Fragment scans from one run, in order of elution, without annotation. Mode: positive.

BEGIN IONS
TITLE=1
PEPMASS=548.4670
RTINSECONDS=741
270.241 58
271.248 17
298.273 33
299.279 9
326.306 37
327.304 13
455.009 6
481.264 9
482.266 11
545.359 8
546.367 7
546.406 8
546.478 16
548.465 100
END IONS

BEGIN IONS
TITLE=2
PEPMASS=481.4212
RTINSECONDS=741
139.080 10
155.082 11
231.135 9
275.109 11
311.176 9
353.191 9
359.137 10
373.217 11
393.270 9
399.173 10
406.415 10
441.300 19
442.298 9
481.423 100
END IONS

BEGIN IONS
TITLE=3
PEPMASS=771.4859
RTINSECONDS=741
226.952 57
229.124 9
362.921 13
428.939 10
430.914 27
457.368 12
498.910 12
499.893 11
558.477 10
566.887 15
634.869 13
702.873 10
768.614 20
771.486 100
END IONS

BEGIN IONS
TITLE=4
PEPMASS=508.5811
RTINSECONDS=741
158.964 8
159.971 8
169.042 9
205.080 9
210.220 7
256.269 12
256.298 11
282.316 10
437.237 10
492.551 13
505.321 10
506.528 9
506.560 14
508.582 100
END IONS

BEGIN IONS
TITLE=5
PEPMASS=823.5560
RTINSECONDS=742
226.947 14
282.947 8
294.940 8
320.862 8
494.573 13
522.592 11
567.307 12
692.126 9
707.500 11
708.511 13
820.592 11
821.504 8
821.589 10
823.550 100
END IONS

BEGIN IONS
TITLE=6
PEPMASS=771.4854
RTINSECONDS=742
158.962 20
226.951 37
362.921 8
430.913 20
452.425 9
457.364 11
466.523 8
498.899 26
634.877 10
689.547 10
767.542 10
768.556 8
769.419 10
771.487 100
END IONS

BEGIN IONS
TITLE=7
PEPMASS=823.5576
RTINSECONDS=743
226.950 12
273.108 7
313.240 7
362.933 8
401.939 7
430.910 7
522.598 11
707.510 20
708.510 9
759.434 8
820.609 10
821.554 12
821.636 9
823.555 100
END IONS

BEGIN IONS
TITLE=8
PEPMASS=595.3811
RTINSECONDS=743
158.966 10
256.244 11
270.254 11
297.242 10
311.288 10
424.950 10
525.285 24
526.291 20
552.491 10
572.401 10
585.908 10
592.493 19
593.484 17
595.382 100
END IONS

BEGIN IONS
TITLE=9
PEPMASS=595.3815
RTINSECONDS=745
122.092 11
183.143 10
187.059 10
226.947 16
525.290 36
529.330 10
548.263 10
552.506 11
592.393 10
593.332 18
593.487 13
593.618 14
593.860 10
595.382 100
END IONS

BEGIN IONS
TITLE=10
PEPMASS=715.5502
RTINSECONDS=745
95.082 13
226.951 38
227.125 12
265.965 13
362.931 11
578.503 15
603.361 13
684.925 11
712.425 26
713.340 13
713.448 27
713.557 13
713.622 15
715.550 100
END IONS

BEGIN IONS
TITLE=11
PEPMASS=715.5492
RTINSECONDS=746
226.947 13
311.923 8
349.189 8
349.909 10
362.914 9
431.944 9
515.879 9
522.595 10
711.425 17
712.438 10
713.381 11
713.438 13
713.513 11
715.547 100
END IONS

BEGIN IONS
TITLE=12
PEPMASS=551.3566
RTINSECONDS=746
135.000 10
200.105 11
226.950 16
282.332 10
435.417 10
465.262 10
472.961 12
481.262 31
482.263 20
503.232 10
548.468 32
549.323 21
549.488 13
551.355 100
END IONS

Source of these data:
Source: Cyanobacteria
MS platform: maXis
Preparation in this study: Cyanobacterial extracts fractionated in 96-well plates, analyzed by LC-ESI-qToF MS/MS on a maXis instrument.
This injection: method: LC-ESI-qToF MS/MS, maXis
Dataset: Cyanobacteria
